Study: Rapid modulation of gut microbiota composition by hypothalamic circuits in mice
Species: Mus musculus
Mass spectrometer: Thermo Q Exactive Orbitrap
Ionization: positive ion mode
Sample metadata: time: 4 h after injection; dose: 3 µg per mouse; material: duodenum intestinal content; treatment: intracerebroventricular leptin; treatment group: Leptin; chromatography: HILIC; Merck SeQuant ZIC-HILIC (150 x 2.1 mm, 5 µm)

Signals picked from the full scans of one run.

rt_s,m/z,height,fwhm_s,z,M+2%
265,269.101,3.4e5,19,-,-
265,155.107,2.8e5,10,-,-
265,534.308,2.8e5,13,1,-
265,513.300,2.6e5,23,-,-
265,150.128,2.0e5,19,-,-
265,478.262,8.3e4,10,-,-
265,67.025,7.4e4,16,-,-
265,324.289,7.4e4,13,-,-
265,214.180,3.6e4,16,-,-
268,636.342,7.0e5,16,1,-
268,140.053,6.2e5,13,-,-
268,312.130,4.1e5,16,-,-
268,373.207,3.8e5,19,1,-
268,119.034,1.6e5,13,-,-
268,180.088,1.1e5,23,-,-
268,343.197,1.1e5,29,-,-
268,92.002,8.3e4,19,-,-
268,573.356,7.0e4,19,-,-
268,195.149,5.0e4,32,-,-
271,130.159,1.4e6,16,-,-
271,118.086,1.1e6,39,-,-
271,137.002,1.1e6,16,-,-
271,100.076,1.1e6,59,-,-
271,137.090,7.9e5,19,-,-
271,404.142,7.7e5,13,-,-
271,272.160,7.2e5,19,1,-
271,137.037,7.0e5,16,-,-
271,650.321,6.5e5,19,1,-
271,342.300,4.1e5,46,1,-
271,67.042,3.6e5,91,-,-
271,634.326,2.7e5,13,-,-
271,792.575,2.1e5,26,-,-
271,361.171,2.0e5,16,-,-
271,293.185,1.7e5,13,-,-
271,300.289,1.5e5,26,-,-
271,160.062,1.5e5,16,-,-
271,401.239,1.3e5,29,-,-
271,183.092,1.1e5,19,-,-
271,837.547,8.6e4,13,-,-
271,190.134,7.4e4,19,-,-
271,125.107,5.3e4,26,-,-
271,521.511,4.6e4,98,-,-
271,120.102,4.3e4,98,-,-
271,87.055,3.3e4,98,-,-
275,480.354,8.3e5,13,1,-
275,154.072,7.1e5,16,-,-
275,274.081,7.1e5,13,-,-
275,885.570,5.3e5,16,1,-
275,182.154,4.7e5,23,1,-
275,110.035,4.2e5,16,-,-
275,119.035,3.8e5,13,-,-
275,159.028,3.0e5,16,-,-
275,883.555,2.8e5,13,-,-
275,60.081,2.6e5,39,-,-
275,83.081,2.2e5,26,-,-
275,290.134,2.0e5,19,-,-
275,250.104,1.7e5,16,-,-
275,136.038,1.4e5,16,-,-
275,182.103,9.5e4,13,-,-
275,175.002,9.4e4,13,-,-
275,140.082,7.6e4,42,-,-
275,135.066,7.4e4,13,-,-
275,151.096,7.1e4,43,-,-
275,229.155,7.1e4,43,-,-
275,92.037,6.7e4,105,-,-
275,145.108,6.6e4,78,-,-
275,345.176,6.5e4,13,-,-
275,310.139,6.4e4,16,-,-
275,110.060,5.7e4,46,-,-
275,173.107,5.0e4,36,-,-
278,652.337,5.9e5,19,1,-
278,60.045,4.2e5,43,-,-
278,150.058,1.7e5,43,-,-
278,81.042,1.1e5,59,-,-
278,321.217,1.1e5,19,-,-
278,137.070,1.0e5,23,-,-
278,397.244,8.7e4,20,-,-
278,428.352,5.8e4,39,-,-
278,112.087,3.3e4,46,-,-
281,151.061,1.6e6,49,-,-
281,766.559,1.2e6,23,1,13
281,130.050,6.0e5,10,-,-
281,764.544,4.9e5,23,1,-
281,160.133,4.5e5,23,-,-
281,387.223,4.3e5,16,1,-
281,446.399,4.1e5,29,1,-
281,386.362,2.6e5,23,-,-
281,330.300,1.8e5,13,-,-
281,131.162,1.8e5,72,-,-
281,79.990,1.6e5,65,-,-
281,794.590,1.4e5,16,-,-
281,793.577,1.3e5,23,-,-
281,444.191,8.8e4,23,-,-
281,513.267,8.5e4,13,-,-
281,432.209,7.9e4,13,-,-
281,93.045,5.1e4,281,-,-
281,749.529,4.9e4,20,-,-
281,73.084,4.7e4,69,-,-
281,86.024,4.0e4,131,-,-
284,369.213,2.0e5,23,-,-
